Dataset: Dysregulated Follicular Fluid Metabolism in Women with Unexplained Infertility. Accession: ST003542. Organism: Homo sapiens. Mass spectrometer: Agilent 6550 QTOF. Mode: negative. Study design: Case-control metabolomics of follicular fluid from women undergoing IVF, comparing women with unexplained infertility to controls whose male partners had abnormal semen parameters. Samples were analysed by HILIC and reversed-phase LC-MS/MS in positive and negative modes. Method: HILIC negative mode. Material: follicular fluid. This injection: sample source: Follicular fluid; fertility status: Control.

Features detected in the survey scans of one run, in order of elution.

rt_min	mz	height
16.15	387.099	4.5e2
16.15	396.096	3.3e2
16.16	232.059	9.6e2
16.16	442.096	7.7e2
16.16	236.907	4.9e2
16.16	332.071	4.7e2
16.16	419.075	4.1e2
16.16	442.133	3.7e2
16.16	471.236	3.2e2
16.18	193.043	1.1e3
16.18	210.926	9.9e2
16.18	208.909	6.5e2
16.18	298.025	6.3e2
16.18	256.054	5.5e2
16.22	245.090	7.6e2
16.22	236.097	4.7e2
16.22	443.166	3.4e2
16.22	263.049	3.3e2
16.23	474.206	5.0e2
16.23	360.090	4.9e2
16.23	309.107	3.8e2
16.25	215.021	6.6e2
16.25	370.110	4.0e2
16.25	275.097	3.8e2
16.25	279.064	3.7e2
16.25	542.194	3.5e2
16.27	251.029	9.2e2
16.27	261.049	8.5e2
16.27	306.055	6.7e2
16.27	260.810	5.8e2
16.27	192.959	4.4e2
16.27	238.042	4.3e2
16.27	273.029	4.3e2
16.27	515.053	3.7e2
16.27	118.975	3.7e2
16.27	433.063	3.5e2
16.27	544.213	3.3e2
16.33	208.927	9.3e2
16.33	211.969	5.3e2
16.33	203.827	4.7e2
16.33	528.215	4.4e2
16.33	468.103	4.1e2
16.33	367.111	3.9e2
16.33	445.175	3.8e2
16.33	343.066	3.3e2
16.33	399.105	3.3e2
16.33	503.167	3.1e2
16.34	362.127	1.0e3
16.34	333.101	8.3e2
16.34	379.077	8.2e2
16.34	236.910	8.2e2
16.34	471.156	6.7e2
16.34	305.112	3.7e2
16.36	170.829	1.2e3
16.36	314.140	4.5e2
16.36	601.236	3.8e2
16.36	440.110	3.5e2
16.38	250.069	7.3e2
16.38	268.078	4.9e2
16.38	339.028	4.7e2
16.38	485.167	3.8e2
16.41	389.108	1.7e3
16.41	193.031	1.3e3
16.41	573.261	1.2e3
16.41	421.090	6.1e2
16.41	263.101	5.4e2
16.41	217.043	5.1e2
16.41	229.112	4.8e2
16.41	259.915	4.6e2
16.41	403.170	4.1e2
16.41	349.082	3.9e2
16.43	329.008	4.6e2
16.45	431.117	9.8e2
16.45	129.052	4.8e2
16.45	270.936	3.9e2
16.45	263.883	3.7e2
16.45	545.241	3.5e2
16.46	375.097	9.8e2
16.46	317.023	6.8e2
16.46	113.021	3.9e2
16.52	387.092	4.9e2
16.52	217.101	4.6e2
16.52	238.046	4.1e2
16.56	731.014	2.0e3
16.56	190.011	9.7e2
16.56	277.046	8.9e2
16.56	135.889	7.2e2
16.56	210.928	6.9e2
16.56	198.868	5.0e2
16.56	365.042	4.7e2
16.56	437.071	4.3e2
16.60	783.376	1.6e3
16.60	395.092	1.1e3
16.60	650.064	6.9e2
16.60	130.886	6.1e2
16.60	547.068	6.1e2
16.60	419.072	5.9e2
16.60	643.232	5.6e2
16.60	255.008	4.6e2
16.61	811.370	1.6e3
16.61	146.862	1.0e3
16.61	506.282	9.6e2
16.61	168.025	8.8e2
16.61	431.113	8.3e2
16.61	871.427	8.2e2
16.61	683.441	7.4e2
16.61	342.018	6.1e2
16.61	437.293	5.2e2
16.63	685.452	1.2e3
16.63	265.089	8.8e2
16.63	151.022	8.2e2
16.63	919.056	5.4e2
16.63	334.136	5.3e2
16.65	701.462	1.6e3
16.65	577.341	1.1e3
16.65	360.100	6.5e2
16.71	186.072	1.8e3
16.71	451.568	1.2e3
16.71	703.470	9.6e2
16.71	473.563	7.8e2
16.71	350.117	7.2e2
16.71	450.562	7.0e2
16.71	419.116	6.8e2
16.71	198.949	5.8e2
16.71	502.062	5.2e2
16.75	242.170	1.8e3
16.75	516.556	1.2e3
16.75	495.291	8.8e2
16.75	335.120	8.1e2
16.75	412.106	6.9e2
16.75	487.557	6.1e2
16.75	617.297	6.1e2
16.80	525.369	1.8e3
16.80	436.063	1.7e3
16.80	495.559	1.6e3
16.80	471.323	1.4e3
16.80	521.313	1.2e3
16.80	429.276	7.5e2
16.80	383.172	6.7e2
16.80	818.129	6.2e2
16.85	442.063	1.7e3
16.85	515.053	1.3e3
16.85	362.130	1.3e3
16.85	443.292	1.1e3
16.85	696.452	1.1e3
16.85	895.037	1.1e3
16.85	735.014	9.2e2
16.85	309.040	7.4e2
16.85	421.085	6.6e2
16.85	254.017	6.5e2
16.90	957.041	1.7e3
16.90	897.029	1.6e3
16.90	919.034	1.6e3
16.90	993.049	1.6e3
16.90	389.110	1.6e3
16.90	933.041	1.5e3
16.90	923.036	1.5e3
16.90	945.039	1.5e3
16.90	903.033	1.5e3
16.90	969.040	1.5e3
16.90	967.039	1.5e3
16.90	931.039	1.5e3
16.90	941.026	1.5e3
16.90	925.033	1.4e3
16.90	473.062	1.4e3
16.90	947.037	1.4e3
16.90	883.025	1.3e3
16.90	963.043	1.3e3
16.90	955.031	1.3e3
16.90	869.026	1.3e3
16.90	635.034	1.3e3
16.90	708.580	1.3e3
16.90	450.059	1.2e3
16.90	805.012	1.2e3
16.90	859.024	1.2e3
16.90	863.029	1.2e3
16.90	887.027	1.2e3
16.90	815.019	1.2e3
16.90	913.037	1.2e3
16.90	853.022	1.2e3
16.90	829.020	1.1e3
16.90	787.012	1.1e3
16.90	881.031	1.1e3
16.90	807.017	1.1e3
16.90	885.028	1.0e3
16.90	777.017	1.0e3
16.90	715.014	1.0e3
16.90	779.020	9.9e2
16.90	761.016	9.6e2
16.90	697.008	9.5e2
16.90	737.007	9.3e2
16.90	685.008	9.0e2
16.90	745.015	8.9e2
16.90	637.014	8.2e2
16.90	190.993	7.3e2
16.90	457.181	7.1e2
16.94	997.041	1.7e3
16.94	879.031	1.6e3
16.94	937.033	1.5e3
16.94	991.041	1.5e3
